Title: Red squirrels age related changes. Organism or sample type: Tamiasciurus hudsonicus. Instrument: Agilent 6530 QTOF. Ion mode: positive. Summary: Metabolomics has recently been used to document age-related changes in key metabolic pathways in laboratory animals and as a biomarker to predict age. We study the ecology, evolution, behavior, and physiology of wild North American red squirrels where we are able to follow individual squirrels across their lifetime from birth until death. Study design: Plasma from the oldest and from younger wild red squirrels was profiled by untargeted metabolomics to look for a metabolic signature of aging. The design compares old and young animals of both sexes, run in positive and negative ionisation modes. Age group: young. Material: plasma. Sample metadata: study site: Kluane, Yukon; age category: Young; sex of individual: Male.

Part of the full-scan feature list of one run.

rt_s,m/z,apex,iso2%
1322,551.313,1.1e4,-
1322,518.791,4.5e3,-
1322,561.301,3.0e3,-
1323,300.634,5.6e3,-
1323,361.239,4.3e3,-
1323,532.317,3.9e3,-
1323,563.307,3.7e3,-
1323,375.252,3.7e3,-
1323,959.607,3.3e3,-
1323,955.575,3.2e3,-
1323,659.423,3.2e3,-
1323,530.790,3.0e3,-
1323,287.236,1.8e4,-
1323,260.639,1.4e4,-
1323,258.624,1.1e4,-
1323,590.323,9.3e3,-
1323,343.202,6.9e3,-
1323,404.256,3.0e3,-
1324,363.301,4.4e3,-
1324,454.332,3.9e3,-
1324,367.280,3.7e3,-
1324,380.335,3.5e3,-
1324,440.279,3.3e3,-
1324,524.277,1.7e4,-
1324,526.297,1.5e4,-
1324,371.257,1.1e4,-
1324,270.624,7.1e3,-
1324,353.255,3.3e3,-
1325,508.341,9.2e3,-
1325,145.954,8.7e3,-
1325,257.212,8.5e3,-
1325,309.232,3.7e3,-
1325,99.969,7.4e3,-
1325,140.995,6.4e3,-
1325,246.185,4.3e3,-
1326,184.985,1.9e4,38
1326,424.364,1.2e4,-
1326,311.257,8.6e3,-
1326,407.335,6.3e3,-
1326,421.289,4.5e3,-
1326,335.253,3.8e3,-
1326,142.988,3.1e3,-
1326,239.150,3.1e3,-
1326,387.255,3.0e3,-
1326,283.174,3.0e3,-
1326,299.258,1.8e4,-
1326,451.362,9.0e3,-
1326,459.312,5.6e3,-
1326,373.239,4.1e3,-
1326,313.271,3.1e3,-
1327,512.416,1.5e4,-
1327,428.772,4.7e3,-
1327,288.634,2.0e4,-
1327,801.985,1.4e4,-
1327,287.633,1.0e4,-
1327,289.633,8.5e3,-
1327,806.964,7.4e3,-
1327,546.797,6.2e3,-
1327,547.801,5.5e3,-
1327,806.460,3.5e3,-
1328,807.964,1.3e4,-
1328,811.478,5.8e3,-
1328,819.963,3.0e3,-
1330,810.978,6.3e3,-
1330,547.338,6.1e3,-
1330,569.343,1.4e4,-
1330,283.263,1.4e4,-
1330,561.396,1.3e4,-
1330,551.314,8.9e3,-
1330,560.300,4.2e3,-
1330,556.441,3.6e3,-
1331,955.581,1.4e4,19
1331,979.581,1.1e4,19
1331,526.295,2.0e4,-
1331,377.237,7.0e3,-
1331,605.424,6.4e3,-
1331,291.647,6.4e3,-
1331,789.973,5.5e3,-
1331,269.248,3.8e3,-
1331,530.792,3.7e3,-
1332,524.282,1.7e4,-
1332,534.355,1.3e4,-
1332,995.611,1.3e4,-
1332,281.247,1.0e4,-
1332,786.976,7.2e3,-
1332,777.966,6.5e3,-
1332,765.963,5.7e3,-
1332,184.074,4.7e3,-
1332,535.332,4.5e3,-
1332,516.306,4.0e3,-
1332,538.296,3.2e3,-
1332,515.310,1.0e4,-
1332,536.301,7.5e3,-
1332,774.977,6.0e3,-
1332,258.623,5.9e3,-
1332,276.634,5.1e3,-
1332,297.148,4.6e3,-
1332,292.147,3.2e3,-
1333,556.339,4.1e3,-
1333,430.386,3.9e3,-
1333,240.102,3.2e3,-
1333,275.633,3.0e3,-
1333,454.294,2.0e4,-
1333,393.232,1.8e4,-
1333,463.304,9.4e3,-
1333,559.344,8.9e3,-
1333,868.565,7.7e3,-
1333,301.218,7.2e3,-
1333,476.276,5.0e3,-
1333,348.203,4.9e3,-
1333,807.445,4.1e3,-
1333,273.647,3.9e3,-
1334,507.329,1.4e4,-
1334,410.258,1.2e4,-
1334,373.236,1.2e4,-
1334,305.247,5.2e3,-
1334,892.566,4.6e3,64
1334,421.293,4.2e3,-
1334,370.186,3.6e3,-
1334,600.277,3.1e3,-
1334,297.240,3.5e3,-
1334,532.336,3.3e3,-
1335,551.356,1.5e4,-
1335,141.959,9.4e3,-
1335,145.954,8.7e3,-
1335,292.655,7.6e3,-
1335,333.243,7.3e3,-
1335,475.311,3.7e3,-
1335,438.298,3.5e3,-
1335,101.965,3.1e3,-
1335,184.985,1.9e4,42
1335,309.241,1.5e4,-
1335,99.969,8.1e3,-
1335,140.994,7.2e3,-
1335,485.328,5.0e3,-
1335,882.577,4.6e3,-
1335,590.414,4.3e3,-
1335,116.986,4.2e3,-
1335,457.298,3.9e3,-
1335,461.778,3.1e3,-
1336,595.382,1.2e4,-
1336,382.293,8.0e3,-
1336,504.313,7.7e3,-
1336,428.773,7.5e3,-
1336,343.223,6.7e3,-
1336,329.246,6.1e3,-
1336,403.222,5.0e3,-
1336,591.414,3.1e3,-
1336,396.206,2.0e4,-
1336,653.430,1.8e4,-
1336,340.285,1.5e4,-
1336,639.409,1.3e4,-
1336,601.361,9.7e3,-
1336,707.478,7.8e3,-
1336,645.506,7.0e3,-
1336,245.225,6.5e3,-
1336,651.425,6.5e3,-
1336,169.110,6.2e3,-
1336,329.177,6.0e3,-
1336,344.315,6.0e3,-
1336,338.214,5.6e3,-
1336,719.440,5.5e3,70
1336,316.285,5.4e3,-
1336,650.419,5.3e3,-
1336,510.353,5.3e3,-
1336,111.117,4.1e3,-
1336,97.101,3.8e3,-
1336,125.131,3.8e3,-
1336,634.452,3.6e3,-
1336,561.381,3.5e3,-
1336,349.246,3.3e3,-
1336,225.184,3.1e3,-
1337,565.896,1.2e4,-
1337,683.434,9.0e3,-
1337,425.759,7.6e3,-
1337,727.458,6.1e3,33
1337,426.759,4.3e3,-
1337,424.760,4.0e3,-
1337,576.287,3.3e3,-
1337,570.355,1.6e4,10
1337,765.985,1.4e4,-
1337,276.634,1.1e4,-
1337,523.799,5.3e3,-
1337,275.634,5.0e3,-
1337,277.633,4.8e3,-
1337,298.146,3.6e3,-
1337,580.293,3.5e3,-
1338,771.963,1.4e4,23
1338,770.965,6.1e3,-
1338,770.463,3.0e3,-
1338,478.327,7.4e3,-
1340,567.283,3.7e3,-
1340,775.984,9.4e3,-
1340,971.609,7.0e3,-
1340,611.308,4.9e3,-
1340,784.972,4.0e3,-
1341,975.640,1.6e4,27
1341,476.276,8.5e3,-
1341,528.821,7.5e3,-
1341,255.212,7.4e3,-
